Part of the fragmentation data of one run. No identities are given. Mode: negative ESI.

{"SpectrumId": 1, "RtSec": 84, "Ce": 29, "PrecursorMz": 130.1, "ions": {"129.9": 999, "129.1": 65}}

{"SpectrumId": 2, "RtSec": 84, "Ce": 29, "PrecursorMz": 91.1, "ions": {"90.7": 999, "70.9": 1}}

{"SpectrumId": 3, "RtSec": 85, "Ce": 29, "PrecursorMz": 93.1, "ions": {"92.7": 999, "73.9": 3}}

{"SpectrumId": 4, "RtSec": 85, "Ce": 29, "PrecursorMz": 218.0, "ions": {"87.7": 999, "145.9": 72}}

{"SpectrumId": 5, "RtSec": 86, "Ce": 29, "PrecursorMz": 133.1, "ions": {"132.9": 999}}

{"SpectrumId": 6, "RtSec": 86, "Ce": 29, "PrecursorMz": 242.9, "ions": {"170.9": 999, "163.0": 908, "96.7": 79, "199.9": 63, "171.9": 49, "164.0": 42}}

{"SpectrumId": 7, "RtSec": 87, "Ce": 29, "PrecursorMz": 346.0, "ions": {"210.8": 999}}

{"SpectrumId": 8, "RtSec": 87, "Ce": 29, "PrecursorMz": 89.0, "ions": {"88.7": 999, "87.9": 136}}

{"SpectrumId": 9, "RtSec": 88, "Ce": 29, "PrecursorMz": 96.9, "ions": {"96.7": 999, "52.8": 29}}

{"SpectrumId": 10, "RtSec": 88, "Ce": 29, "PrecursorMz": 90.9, "ions": {"90.7": 999, "89.8": 86}}

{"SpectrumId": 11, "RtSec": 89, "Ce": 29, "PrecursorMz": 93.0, "ions": {"92.8": 999, "75.0": 1}}

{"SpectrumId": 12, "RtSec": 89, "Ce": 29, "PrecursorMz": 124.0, "ions": {"61.7": 999, "79.6": 866, "123.9": 396, "104.7": 106, "91.8": 49, "103.8": 42, "60.4": 38, "92.9": 30}}

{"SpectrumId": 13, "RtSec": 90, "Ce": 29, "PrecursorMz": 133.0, "ions": {"132.9": 999, "114.9": 10}}

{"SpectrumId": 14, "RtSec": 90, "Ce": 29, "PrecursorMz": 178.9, "ions": {"132.8": 999, "134.9": 655, "160.7": 585, "142.9": 268, "88.8": 193, "118.8": 132, "148.8": 69, "106.8": 57, "179.0": 55, "133.9": 50, "130.8": 48, "116.6": 43, "86.8": 43, "112.9": 37, "149.8": 32}}

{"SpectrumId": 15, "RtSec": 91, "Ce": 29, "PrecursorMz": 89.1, "ions": {"88.7": 999, "87.7": 64}}

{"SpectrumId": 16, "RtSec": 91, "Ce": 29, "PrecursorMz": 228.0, "ions": {"167.9": 999, "168.9": 76}}

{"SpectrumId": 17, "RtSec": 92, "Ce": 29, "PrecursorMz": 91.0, "ions": {"90.8": 999, "89.9": 84}}

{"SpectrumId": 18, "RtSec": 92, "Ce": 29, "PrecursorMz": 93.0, "ions": {"92.8": 999, "73.9": 4}}

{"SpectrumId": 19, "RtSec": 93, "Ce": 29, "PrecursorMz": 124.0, "ions": {"61.6": 999, "79.6": 779, "123.9": 339, "104.9": 69, "103.8": 31}}

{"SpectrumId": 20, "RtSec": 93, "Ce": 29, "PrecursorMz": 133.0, "ions": {"132.9": 999, "114.8": 12}}

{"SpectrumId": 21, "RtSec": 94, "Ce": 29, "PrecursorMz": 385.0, "ions": {"222.9": 999}}

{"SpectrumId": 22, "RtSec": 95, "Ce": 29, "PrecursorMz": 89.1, "ions": {"88.7": 999, "76.1": 1}}

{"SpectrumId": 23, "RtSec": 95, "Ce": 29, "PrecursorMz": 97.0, "ions": {"96.8": 999, "52.6": 36}}

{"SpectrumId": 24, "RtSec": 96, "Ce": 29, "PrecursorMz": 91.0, "ions": {"90.8": 999, "88.9": 6, "75.9": 1, "72.9": 1}}

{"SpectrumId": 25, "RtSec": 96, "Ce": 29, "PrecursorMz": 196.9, "ions": {"61.8": 999}}

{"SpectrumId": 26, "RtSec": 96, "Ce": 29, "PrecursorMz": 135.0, "ions": {"133.8": 999, "134.9": 66}}

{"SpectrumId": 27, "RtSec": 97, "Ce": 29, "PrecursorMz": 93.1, "ions": {"92.7": 999, "60.9": 5, "72.1": 1}}

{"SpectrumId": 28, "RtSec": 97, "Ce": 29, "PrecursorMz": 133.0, "ions": {"132.9": 999, "114.9": 14}}

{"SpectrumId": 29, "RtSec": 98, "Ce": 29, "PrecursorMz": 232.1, "ions": {"214.0": 999, "185.9": 618, "215.1": 101, "128.9": 51, "187.0": 48}}

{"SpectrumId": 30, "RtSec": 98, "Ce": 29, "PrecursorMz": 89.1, "ions": {"88.7": 999, "70.9": 2, "75.9": 2}}

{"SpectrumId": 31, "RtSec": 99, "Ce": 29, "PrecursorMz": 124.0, "ions": {"61.8": 999, "79.6": 668, "123.9": 280, "104.9": 64, "91.7": 41}}

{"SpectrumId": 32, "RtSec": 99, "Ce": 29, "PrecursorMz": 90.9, "ions": {"90.7": 999, "89.9": 91}}

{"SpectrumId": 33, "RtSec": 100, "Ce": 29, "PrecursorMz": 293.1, "ions": {"130.9": 999, "173.0": 88, "132.0": 62, "112.9": 59, "100.8": 51, "118.8": 39}}

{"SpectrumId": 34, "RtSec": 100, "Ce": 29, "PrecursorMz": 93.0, "ions": {"92.8": 999, "72.9": 3, "61.9": 1}}

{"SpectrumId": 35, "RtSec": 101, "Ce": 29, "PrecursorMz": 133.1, "ions": {"132.9": 999, "114.7": 22}}

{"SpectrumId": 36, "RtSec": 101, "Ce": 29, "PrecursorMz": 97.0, "ions": {"96.7": 999, "52.7": 30}}

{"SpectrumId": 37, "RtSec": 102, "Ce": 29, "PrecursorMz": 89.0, "ions": {"88.8": 999, "87.9": 100}}

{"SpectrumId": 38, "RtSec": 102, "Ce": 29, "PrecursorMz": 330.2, "ions": {"312.0": 999, "313.1": 144}}

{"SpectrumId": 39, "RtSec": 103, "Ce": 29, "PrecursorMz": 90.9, "ions": {"90.8": 999, "73.0": 1}}

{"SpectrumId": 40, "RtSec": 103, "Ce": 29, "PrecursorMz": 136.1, "ions": {"135.9": 999, "116.9": 8, "88.9": 8}}

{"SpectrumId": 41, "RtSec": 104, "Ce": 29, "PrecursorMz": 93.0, "ions": {"92.8": 999, "64.9": 1}}

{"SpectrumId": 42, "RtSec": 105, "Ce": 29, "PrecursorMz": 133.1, "ions": {"132.8": 999, "114.9": 21}}

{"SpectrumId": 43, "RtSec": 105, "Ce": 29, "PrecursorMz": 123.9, "ions": {"61.7": 999, "79.6": 784, "123.8": 208, "104.9": 125, "91.8": 75, "103.9": 48}}

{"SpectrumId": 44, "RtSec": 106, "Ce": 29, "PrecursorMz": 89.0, "ions": {"88.8": 999, "87.9": 104}}

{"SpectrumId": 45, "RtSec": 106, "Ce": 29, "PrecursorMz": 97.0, "ions": {"96.7": 999, "52.8": 41}}

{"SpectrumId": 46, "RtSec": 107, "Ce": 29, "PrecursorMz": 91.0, "ions": {"90.7": 999, "60.9": 1, "71.0": 1}}

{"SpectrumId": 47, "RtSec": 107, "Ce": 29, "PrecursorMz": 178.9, "ions": {"134.8": 999, "160.9": 708, "143.0": 494, "133.0": 439, "118.9": 215, "88.8": 210, "134.0": 165, "148.6": 103, "130.9": 103, "112.8": 97, "158.9": 78, "100.8": 47, "105.8": 44, "179.3": 41, "86.8": 40, "159.8": 33, "106.7": 32, "84.7": 30}}

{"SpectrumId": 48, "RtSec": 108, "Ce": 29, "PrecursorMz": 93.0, "ions": {"92.8": 999, "72.9": 2, "90.0": 1}}

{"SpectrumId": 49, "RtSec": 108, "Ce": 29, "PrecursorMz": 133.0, "ions": {"132.8": 999, "114.7": 33}}

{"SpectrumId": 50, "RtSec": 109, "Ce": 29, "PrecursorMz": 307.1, "ions": {"118.8": 999, "100.7": 677, "112.7": 557, "145.0": 445, "126.9": 442, "289.1": 441, "178.9": 331, "142.9": 291, "161.0": 217, "148.8": 133, "288.0": 117, "222.9": 112, "124.8": 102, "131.0": 101, "262.1": 98, "298.0": 96, "262.9": 93, "148.0": 92, "126.2": 77, "113.7": 72, "290.2": 65, "273.0": 62, "258.0": 61, "146.0": 56, "244.9": 54, "264.0": 51, "271.2": 49, "276.0": 46}}

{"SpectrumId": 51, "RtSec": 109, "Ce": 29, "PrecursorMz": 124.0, "ions": {"61.7": 999, "79.6": 699, "123.9": 254, "104.9": 105, "78.9": 78, "78.0": 46, "103.9": 38, "91.7": 36}}

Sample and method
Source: Nicotiana tabacum
Sample: method: LC-MS negative ion mode, Thermo LTQ; material: leaf; strain: White Burley
Study: M-CMV infected Nicotiana tabacum
Accession: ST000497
